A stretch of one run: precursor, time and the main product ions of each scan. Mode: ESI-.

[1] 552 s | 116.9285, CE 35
[
99.9252 | 100.0
116.9278 | 56.6
]

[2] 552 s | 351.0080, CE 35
[
178.9917 | 100.0
226.9929 | 95.2
206.9865 | 83.2
140.9951 | 60.6
198.9978 | 47.7
116.9950 | 47.6
216.9884 | 45.4
246.9988 | 42.7
204.9884 | 37.5
92.9952 | 36.5
154.9919 | 36.2
108.9901 | 33.0
166.9918 | 32.5
244.9832 | 30.2
202.9921 | 28.2
132.9899 | 28.1
128.9956 | 27.6
182.9865 | 26.3
290.9859 | 25.5
187.0170 | 25.0
214.9924 | 22.7
250.9925 | 20.9
176.9960 | 20.8
267.0047 | 20.5
96.9596 | 20.3
146.9867 | 20.0
68.9953 | 19.8
161.0012 | 19.1
186.9982 | 18.3
266.9865 | 17.8
170.9866 | 17.4
152.9967 | 16.2
94.9942 | 15.1
291.0052 | 15.1
194.9869 | 14.9
282.9983 | 14.8
]

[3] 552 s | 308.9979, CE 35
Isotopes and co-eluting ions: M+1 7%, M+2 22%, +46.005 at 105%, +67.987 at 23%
[
204.9883 | 100.0
90.9854 | 39.8
80.9647 | 32.0
82.9605 | 22.7
224.9946 | 20.4
154.9916 | 14.1
240.9889 | 10.7
68.9953 | 10.3
92.9951 | 9.7
116.9951 | 8.7
96.9595 | 7.3
152.9951 | 5.9
152.0837 | 5.6
132.9900 | 5.3
268.9839 | 5.2
200.9963 | 5.1
288.9891 | 5.0
180.9897 | 5.0
242.9851 | 4.8
147.8757 | 4.6
173.0013 | 4.5
228.9895 | 4.4
178.9645 | 4.3
104.9952 | 4.3
269.0032 | 4.2
142.9917 | 4.1
248.9961 | 3.6
308.9962 | 3.6
229.0079 | 3.5
49.0266 | 3.4
252.7670 | 3.4
93.0342 | 3.4
63.9620 | 3.4
51.9061 | 2.9
]

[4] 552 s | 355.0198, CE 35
[
210.9983 | 100.0
190.9921 | 72.0
231.0047 | 61.4
228.9890 | 37.1
266.9859 | 35.1
92.9953 | 24.0
154.9922 | 18.7
178.9921 | 18.3
216.9890 | 18.0
251.0111 | 17.7
294.9811 | 17.0
116.9953 | 16.5
244.9839 | 16.3
314.9875 | 15.8
204.9892 | 15.0
174.8635 | 15.0
108.9902 | 13.7
140.9955 | 13.2
175.8612 | 13.1
226.9930 | 12.1
68.9954 | 11.8
186.9986 | 11.5
170.9869 | 9.7
274.9943 | 9.7
206.9872 | 9.2
112.9852 | 8.7
246.9993 | 8.7
254.9881 | 8.4
146.9870 | 8.4
198.9988 | 7.7
334.9933 | 7.7
207.0056 | 7.5
294.9995 | 7.2
220.9837 | 7.1
130.9920 | 6.9
248.9953 | 6.5
]

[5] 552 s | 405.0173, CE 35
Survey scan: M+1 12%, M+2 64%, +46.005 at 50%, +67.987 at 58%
[
240.9883 | 100.0
260.9944 | 68.9
281.0006 | 42.5
112.9849 | 36.0
92.9951 | 32.1
68.9952 | 24.3
256.9832 | 21.9
154.9916 | 20.5
278.9851 | 20.2
324.9901 | 19.1
204.9884 | 18.8
254.9856 | 18.3
228.9885 | 18.0
218.9862 | 17.9
192.9886 | 17.8
116.9953 | 17.8
116.9278 | 16.9
190.9917 | 16.3
233.0019 | 16.2
186.9983 | 16.1
210.9977 | 15.2
170.9865 | 14.9
301.0077 | 14.6
128.9960 | 14.5
304.9839 | 13.6
212.9962 | 13.6
276.9889 | 13.5
202.9924 | 13.4
268.9834 | 13.3
284.9964 | 13.3
152.9966 | 13.0
231.0045 | 12.9
238.9937 | 12.5
132.9901 | 12.4
144.9907 | 12.3
176.9964 | 12.1
]

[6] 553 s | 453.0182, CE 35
[
112.9849 | 100.0
68.9953 | 57.8
94.9944 | 53.1
146.9867 | 46.2
80.9647 | 42.7
240.9888 | 42.1
170.9866 | 41.0
228.9885 | 38.5
256.9833 | 37.7
92.9952 | 37.0
276.9890 | 36.0
288.9892 | 30.3
278.9851 | 29.7
116.9279 | 28.9
328.9810 | 28.4
116.9951 | 26.9
266.9856 | 26.3
152.9960 | 25.7
264.9889 | 24.9
248.9957 | 24.8
268.9832 | 24.7
178.9922 | 24.3
306.9793 | 23.8
154.9921 | 23.5
144.9909 | 23.3
108.9901 | 23.2
216.9889 | 23.2
128.9964 | 21.3
82.9606 | 21.0
132.9901 | 20.7
232.9838 | 20.7
197.0020 | 20.5
173.0021 | 20.4
324.9905 | 20.3
182.9868 | 19.8
282.9811 | 18.8
]

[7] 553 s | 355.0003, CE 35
[
210.9978 | 100.0
190.9917 | 77.5
231.0040 | 75.8
228.9885 | 48.0
266.9849 | 41.6
251.0102 | 28.2
186.9980 | 25.0
178.9918 | 23.0
92.9952 | 22.0
314.9864 | 21.1
116.9952 | 20.8
294.9799 | 20.7
154.9919 | 20.2
108.9900 | 18.6
204.9884 | 16.8
175.8609 | 16.5
274.9927 | 16.5
216.9882 | 15.9
244.9831 | 14.7
246.9979 | 13.9
140.9951 | 13.7
166.9920 | 13.4
174.8630 | 12.9
226.9918 | 12.7
68.9953 | 11.7
248.9946 | 11.3
264.9895 | 10.7
128.9960 | 10.6
132.9900 | 10.5
112.9850 | 10.1
116.9278 | 9.4
198.9981 | 9.2
146.9868 | 9.0
170.9872 | 8.2
59.0134 | 7.9
207.0049 | 7.9
]

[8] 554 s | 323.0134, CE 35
[
78.9586 | 100.0
96.9690 | 42.4
178.9918 | 6.5
198.9979 | 5.5
92.9952 | 4.6
216.9885 | 3.8
219.0040 | 3.0
146.9603 | 2.8
116.9951 | 2.8
282.9797 | 2.2
102.9330 | 2.0
]

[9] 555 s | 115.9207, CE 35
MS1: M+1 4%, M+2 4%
[
99.9252 | 100.0
115.9200 | 53.0
41.9981 | 3.5
83.9304 | 3.1
]

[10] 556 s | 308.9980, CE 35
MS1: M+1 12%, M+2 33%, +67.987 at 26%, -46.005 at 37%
[
204.9883 | 100.0
224.9946 | 30.5
80.9647 | 23.5
90.9854 | 22.1
240.9881 | 16.2
82.9605 | 14.6
154.9923 | 11.5
116.9954 | 10.0
92.9953 | 8.6
128.9955 | 6.4
202.9921 | 6.3
152.0836 | 6.3
112.9850 | 6.2
178.9649 | 6.2
288.9909 | 6.0
268.9836 | 5.4
132.9900 | 5.2
209.0017 | 5.2
185.0016 | 5.0
308.9969 | 4.7
130.9916 | 4.7
228.8901 | 4.7
62.9884 | 4.6
248.9966 | 4.4
58.9709 | 4.3
161.0019 | 4.3
68.9975 | 4.2
156.9905 | 4.1
284.3250 | 3.9
109.9964 | 3.7
55.9938 | 3.2
]

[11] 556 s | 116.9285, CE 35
[
99.9252 | 100.0
116.9279 | 58.9
]

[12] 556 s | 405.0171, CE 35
[
240.9884 | 100.0
260.9946 | 59.3
281.0005 | 45.9
112.9849 | 20.4
128.9962 | 19.2
228.9888 | 18.8
68.9953 | 18.5
92.9952 | 18.1
278.9851 | 17.0
238.9929 | 15.6
108.9901 | 15.0
204.9886 | 14.8
116.9951 | 14.7
276.9885 | 14.6
170.9868 | 14.3
154.9918 | 14.0
304.9840 | 13.3
268.9834 | 12.3
144.9906 | 12.0
116.9281 | 11.8
296.9952 | 11.4
252.9882 | 11.4
166.9921 | 11.2
130.9921 | 11.2
324.9904 | 11.1
192.9895 | 11.0
218.9868 | 11.0
190.9924 | 11.0
256.9834 | 10.8
197.0019 | 10.5
140.9957 | 10.0
146.9872 | 9.9
257.0016 | 9.9
233.0029 | 9.8
284.9785 | 9.7
229.0081 | 9.6
]

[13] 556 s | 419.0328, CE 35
[
255.0039 | 100.0
234.9977 | 99.7
290.9853 | 78.2
112.9849 | 68.2
214.9917 | 56.8
252.9885 | 51.0
228.9887 | 49.7
216.9881 | 46.9
266.9852 | 44.7
68.9953 | 43.4
178.9919 | 42.8
275.0096 | 41.6
318.9795 | 40.1
108.9899 | 38.6
270.9984 | 33.4
128.9959 | 29.6
92.9952 | 29.5
250.9928 | 29.5
116.9279 | 28.4
170.9866 | 26.8
194.9865 | 25.7
298.9926 | 25.4
248.9950 | 24.3
244.9836 | 23.3
295.0167 | 22.3
116.9952 | 22.2
294.9804 | 22.0
132.9900 | 21.5
152.9961 | 21.5
278.9873 | 20.5
146.9868 | 20.4
222.9987 | 20.3
166.9922 | 20.1
154.9919 | 19.8
164.9957 | 19.7
318.9991 | 19.7
]

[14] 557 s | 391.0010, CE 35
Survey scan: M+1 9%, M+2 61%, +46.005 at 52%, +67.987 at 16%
[
266.9854 | 100.0
216.9885 | 80.4
174.9552 | 69.4
244.9836 | 60.1
92.9952 | 55.6
170.9867 | 50.9
116.9950 | 50.8
128.9961 | 46.9
178.9921 | 45.5
146.9866 | 44.6
186.9980 | 43.7
154.9919 | 37.9
68.9953 | 37.5
290.9868 | 35.7
330.9803 | 35.5
146.9605 | 35.0
264.9888 | 34.9
254.9854 | 34.1
202.9926 | 33.8
286.9918 | 32.3
108.9900 | 32.2
112.9850 | 30.6
204.9884 | 30.0
152.9960 | 29.9
142.9918 | 29.5
194.9869 | 29.5
310.9932 | 29.3
302.9856 | 29.2
166.9920 | 28.6
214.9925 | 28.5
218.9867 | 27.3
130.9921 | 25.9
190.9925 | 25.7
262.9926 | 25.4
102.9329 | 25.4
350.9867 | 25.4
]

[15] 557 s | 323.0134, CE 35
[
78.9585 | 100.0
96.9690 | 46.7
178.9918 | 23.2
198.9979 | 17.0
219.0040 | 14.6
146.9604 | 12.2
216.9885 | 10.5
92.9952 | 9.7
174.9554 | 6.8
282.9800 | 6.2
102.9329 | 6.1
116.9951 | 5.3
214.9919 | 5.2
254.9852 | 4.7
154.9917 | 4.7
166.9920 | 4.6
262.9931 | 4.4
234.9980 | 4.0
242.9861 | 3.7
104.9951 | 3.6
282.9979 | 3.5
176.9956 | 3.4
303.0038 | 3.2
68.9954 | 2.9
194.9869 | 2.7
302.9860 | 2.6
140.9953 | 2.5
192.9886 | 2.5
186.9984 | 2.3
108.9903 | 2.2
]

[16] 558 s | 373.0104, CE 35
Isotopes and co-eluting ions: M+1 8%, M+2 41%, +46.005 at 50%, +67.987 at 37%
[
228.9889 | 100.0
248.9952 | 59.4
269.0015 | 22.4
266.9857 | 21.7
216.9888 | 21.3
178.9922 | 20.6
264.9891 | 16.7
92.9953 | 14.6
146.9870 | 12.3
83.9304 | 12.0
292.9846 | 10.8
68.9954 | 9.4
312.9907 | 9.2
108.9901 | 9.0
154.9919 | 8.7
112.9851 | 8.3
132.9903 | 7.8
206.9871 | 7.0
142.9925 | 7.0
226.9930 | 6.9
192.9893 | 6.8
332.9966 | 6.8
128.9961 | 6.5
202.9930 | 6.0
198.9983 | 5.8
244.9843 | 5.7
140.9952 | 5.7
332.9773 | 5.6
204.9896 | 5.4
224.9966 | 5.3
197.0025 | 5.3
246.9988 | 5.2
130.9922 | 5.1
284.9950 | 5.0
272.9959 | 5.0
152.9961 | 4.9
]

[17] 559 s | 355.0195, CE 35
[
210.9977 | 100.0
190.9917 | 68.6
231.0040 | 67.2
228.9884 | 37.2
266.9851 | 34.3
204.9886 | 19.8
178.9919 | 18.7
314.9862 | 18.5
294.9803 | 18.4
251.0103 | 18.4
92.9952 | 16.8
216.9882 | 14.5
175.8610 | 14.4
274.9926 | 13.4
154.9919 | 12.8
174.8630 | 12.3
226.9921 | 12.0
246.9983 | 12.0
186.9977 | 11.9
116.9951 | 11.6
108.9901 | 10.9
116.9279 | 10.5
140.9951 | 10.2
244.9832 | 9.9
68.9953 | 9.8
294.9993 | 9.5
96.9596 | 9.3
128.9960 | 9.1
254.9878 | 8.3
267.0027 | 7.8
112.9850 | 7.8
181.0077 | 7.1
132.9900 | 7.0
99.9255 | 7.0
111.0054 | 6.9
161.0016 | 6.3
]

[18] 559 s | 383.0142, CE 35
[
238.9928 | 100.0
218.9866 | 73.5
190.9918 | 64.6
210.9980 | 55.4
258.9989 | 48.7
228.9884 | 41.3
116.9951 | 40.9
256.9831 | 34.8
282.9982 | 30.2
132.9900 | 28.5
262.9920 | 27.6
140.9954 | 27.6
231.0042 | 27.1
92.9952 | 26.5
166.9920 | 25.1
152.9955 | 24.5
68.9953 | 23.2
278.9858 | 23.1
108.9901 | 22.5
112.9850 | 21.8
226.9924 | 21.4
254.9868 | 20.5
214.9923 | 19.3
206.9867 | 18.9
303.0052 | 18.8
279.0046 | 18.6
242.9865 | 17.9
266.9858 | 17.2
146.9866 | 16.9
193.0073 | 16.9
59.0134 | 16.6
178.9923 | 16.4
322.9937 | 16.2
94.9946 | 16.0
216.9885 | 15.5
302.9872 | 15.4
]

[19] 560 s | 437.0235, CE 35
[
272.9944 | 100.0
252.9885 | 97.7
290.9853 | 56.0
112.9849 | 50.1
293.0010 | 48.4
216.9884 | 45.0
152.9953 | 44.7
68.9953 | 38.7
313.0079 | 37.0
268.9832 | 35.5
266.9856 | 31.4
170.9868 | 30.1
146.9866 | 26.3
288.9889 | 25.2
116.9952 | 25.1
92.9951 | 23.9
108.9902 | 23.5
240.9884 | 23.4
128.9960 | 22.1
316.9838 | 22.1
94.9945 | 22.0
204.9892 | 21.9
336.9905 | 21.7
154.9918 | 21.7
356.9761 | 20.9
222.9984 | 20.8
244.9837 | 20.2
182.9865 | 19.8
308.9956 | 18.6
228.9888 | 18.5
248.9959 | 18.4
296.9781 | 18.2
202.9928 | 18.2
78.9586 | 17.2
289.0071 | 17.1
178.9922 | 16.8
]

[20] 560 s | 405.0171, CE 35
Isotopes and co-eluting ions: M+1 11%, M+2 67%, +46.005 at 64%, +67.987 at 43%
[
240.9884 | 100.0
260.9944 | 70.4
281.0006 | 50.0
92.9952 | 23.1
278.9850 | 22.7
276.9888 | 21.2
228.9883 | 18.9
112.9850 | 17.4
116.9951 | 16.5
68.9953 | 15.4
324.9902 | 14.6
304.9838 | 13.9
254.9855 | 13.5
238.9925 | 12.8
296.9953 | 12.7
128.9961 | 12.2
301.0073 | 12.0
108.9900 | 11.8
204.9890 | 11.6
146.9866 | 11.3
154.9922 | 11.1
216.9891 | 10.9
190.9923 | 10.6
232.9838 | 10.4
231.0050 | 9.5
182.9863 | 9.5
258.9990 | 9.4
248.9949 | 9.1
266.9857 | 8.8
116.9282 | 8.6
210.9980 | 8.6
170.9866 | 8.2
130.9920 | 8.0
305.0025 | 8.0
344.9765 | 7.9
164.9956 | 7.8
]

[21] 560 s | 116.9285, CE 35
[
99.9252 | 100.0
116.9279 | 56.8
]

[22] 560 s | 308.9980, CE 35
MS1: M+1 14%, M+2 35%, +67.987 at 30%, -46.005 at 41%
[
204.9884 | 100.0
224.9948 | 28.0
90.9854 | 21.1
92.9951 | 17.2
154.9918 | 17.0
116.9952 | 15.7
240.9885 | 10.7
68.9954 | 10.3
182.9863 | 8.8
96.9596 | 8.3
308.9980 | 8.2
245.0019 | 7.7
140.9952 | 7.4
192.9885 | 6.4
288.9899 | 6.2
152.1978 | 6.1
80.9650 | 6.0
200.9962 | 5.9
185.0094 | 5.9
268.9838 | 5.9
163.9825 | 5.4
112.9848 | 5.2
289.9926 | 5.0
130.9920 | 5.0
245.2553 | 5.0
51.9826 | 4.8
127.1096 | 4.8
93.8629 | 4.7
]

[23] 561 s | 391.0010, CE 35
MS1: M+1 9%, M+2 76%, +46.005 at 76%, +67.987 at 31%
[
216.9885 | 100.0
266.9852 | 95.6
170.9867 | 60.8
92.9952 | 56.6
174.9552 | 54.5
116.9951 | 48.6
178.9918 | 46.4
244.9834 | 43.0
128.9960 | 40.8
204.9886 | 37.2
142.9919 | 36.9
146.9866 | 36.5
262.9928 | 36.4
182.9866 | 35.0
286.9920 | 34.4
154.9918 | 34.2
282.9979 | 33.4
68.9953 | 33.2
302.9853 | 32.8
264.9885 | 32.5
190.9922 | 32.0
242.9865 | 31.8
108.9900 | 31.6
228.8608 | 31.4
102.9330 | 30.3
214.9922 | 29.4
255.8378 | 29.0
146.9607 | 28.7
238.9927 | 28.0
218.9868 | 28.0
202.9924 | 26.8
234.9984 | 26.0
132.9902 | 25.1
330.9799 | 24.8
246.9976 | 24.7
194.9868 | 24.0
]

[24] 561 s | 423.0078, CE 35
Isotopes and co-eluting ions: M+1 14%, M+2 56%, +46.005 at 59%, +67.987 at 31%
[
278.9850 | 100.0
298.9916 | 49.4
112.9849 | 44.7
228.9887 | 38.4
92.9952 | 37.3
146.9867 | 36.2
175.8609 | 35.7
170.9867 | 34.3
266.9856 | 34.0
68.9953 | 32.1
204.9886 | 31.1
174.8631 | 30.2
130.9919 | 29.6
274.9932 | 29.4
128.9960 | 27.4
256.9831 | 27.1
254.9866 | 25.9
268.9833 | 25.7
182.9867 | 24.5
314.9854 | 24.0
178.9925 | 23.5
214.9925 | 23.5
192.9895 | 22.1
202.9928 | 22.0
154.9921 | 21.9
108.9899 | 21.4
342.9796 | 21.3
166.9919 | 20.3
216.9883 | 20.3
246.9984 | 20.2
240.9896 | 20.0
185.0020 | 19.8
294.9994 | 19.7
296.9954 | 19.5
255.0039 | 19.0
210.9988 | 18.9
]

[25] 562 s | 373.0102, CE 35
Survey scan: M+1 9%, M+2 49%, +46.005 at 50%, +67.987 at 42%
[
228.9888 | 100.0
248.9952 | 67.5
266.9856 | 50.2
216.9887 | 29.6
269.0015 | 28.3
178.9920 | 22.5
264.9890 | 17.5
83.9304 | 15.5
108.9902 | 13.5
92.9953 | 12.5
332.9772 | 11.9
198.9984 | 11.1
292.9841 | 10.4
68.9954 | 10.3
146.9871 | 9.9
130.9922 | 9.6
116.9953 | 9.4
84.9305 | 9.2
154.9921 | 9.0
226.9925 | 9.0
112.9851 | 8.6
192.9888 | 8.5
332.9981 | 8.0
286.9926 | 7.7
244.9837 | 7.6
128.9962 | 7.6
87.0084 | 7.5
202.9928 | 7.0
304.9837 | 6.9
224.9963 | 6.8
204.9897 | 6.6
242.9863 | 6.1
353.0035 | 5.9
132.9902 | 5.9
236.9963 | 5.6
312.9906 | 5.4
]

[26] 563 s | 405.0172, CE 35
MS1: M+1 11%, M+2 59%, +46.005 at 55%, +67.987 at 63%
[
240.9884 | 100.0
260.9944 | 56.4
281.0005 | 40.8
278.9848 | 23.2
228.9885 | 17.2
108.9901 | 16.6
324.9901 | 16.4
112.9849 | 15.7
92.9952 | 15.6
276.9886 | 14.8
304.9836 | 14.3
68.9952 | 13.8
170.9866 | 13.3
146.9865 | 13.1
301.0078 | 11.5
204.9885 | 11.4
154.9921 | 10.2
256.9837 | 9.6
316.9833 | 9.4
216.9887 | 9.1
166.9927 | 8.7
190.9916 | 8.4
128.9961 | 8.0
238.9931 | 8.0
284.9785 | 7.9
152.9964 | 7.8
210.9980 | 7.7
232.9831 | 7.7
218.9867 | 7.5
268.9834 | 7.4
344.9965 | 7.2
192.9890 | 7.2
236.9958 | 7.1
182.9864 | 7.1
130.9922 | 7.0
258.9991 | 7.0
]

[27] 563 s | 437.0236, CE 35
[
272.9945 | 100.0
252.9885 | 94.6
290.9854 | 58.2
293.0012 | 56.3
152.9954 | 54.9
391.2838 | 54.0
112.9849 | 40.6
240.9886 | 35.5
216.9883 | 35.5
68.9953 | 33.9
313.0077 | 32.9
92.9952 | 32.5
170.9868 | 32.0
316.9839 | 30.5
266.9860 | 25.7
268.9833 | 25.4
146.9869 | 25.0
288.9885 | 24.9
204.9890 | 24.6
108.9900 | 24.5
336.9904 | 23.8
228.9887 | 22.7
94.9945 | 22.4
222.9979 | 22.1
202.9922 | 21.9
116.9954 | 20.2
178.9921 | 19.3
328.9833 | 19.0
232.9832 | 18.7
154.9920 | 18.1
78.9587 | 17.9
224.9961 | 16.9
128.9964 | 16.7
245.0020 | 16.7
264.9901 | 16.0
132.9899 | 15.9
]

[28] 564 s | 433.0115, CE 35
[
152.9951 | 100.0
78.9586 | 34.7
240.9884 | 22.4
268.9832 | 15.0
249.0135 | 14.8
229.0074 | 14.5
228.9884 | 14.3
288.9894 | 14.3
112.9849 | 12.6
92.9952 | 12.4
256.9834 | 11.8
306.9801 | 11.1
276.9888 | 10.4
264.9890 | 10.1
269.0196 | 9.7
216.9889 | 8.2
308.9960 | 7.6
266.9866 | 7.2
289.0258 | 7.2
182.9864 | 7.2
178.9919 | 6.9
312.9893 | 6.9
292.9832 | 6.6
214.9928 | 6.5
278.9856 | 6.4
296.9956 | 6.4
146.9867 | 6.3
202.9920 | 6.0
260.9953 | 6.0
192.9891 | 5.7
284.9957 | 5.6
166.9921 | 5.5
209.0017 | 5.5
232.9834 | 5.5
248.9960 | 5.4
116.9279 | 5.4
]

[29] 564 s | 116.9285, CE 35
[
99.9252 | 100.0
116.9279 | 59.3
]

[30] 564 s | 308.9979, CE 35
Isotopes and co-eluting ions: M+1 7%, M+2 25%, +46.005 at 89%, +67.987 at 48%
[
204.9883 | 100.0
224.9946 | 19.7
92.9952 | 15.3
154.9917 | 10.4
228.9883 | 8.3
268.9839 | 8.1
90.9855 | 8.1
240.9882 | 8.1
202.9917 | 7.5
116.9950 | 7.3
130.9920 | 6.6
152.9952 | 6.3
96.9594 | 6.0
288.9897 | 5.8
128.9955 | 5.6
308.9958 | 5.5
68.9954 | 5.5
200.9951 | 5.4
173.0015 | 5.1
73.8871 | 4.8
80.9649 | 4.7
178.9921 | 4.1
247.2060 | 4.0
192.9898 | 3.7
175.8709 | 3.7
66.9444 | 3.3
]

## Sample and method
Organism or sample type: Homo sapiens
MS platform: Thermo Orbitrap Fusion Lumos Tribrid
Study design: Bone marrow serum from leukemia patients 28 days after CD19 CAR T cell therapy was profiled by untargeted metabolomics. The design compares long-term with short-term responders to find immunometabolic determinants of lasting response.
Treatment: CD19 CAR T cell therapy
Time: day 28 after CAR T infusion
Material: bone marrow serum
Method: reversed-phase negative
Clinical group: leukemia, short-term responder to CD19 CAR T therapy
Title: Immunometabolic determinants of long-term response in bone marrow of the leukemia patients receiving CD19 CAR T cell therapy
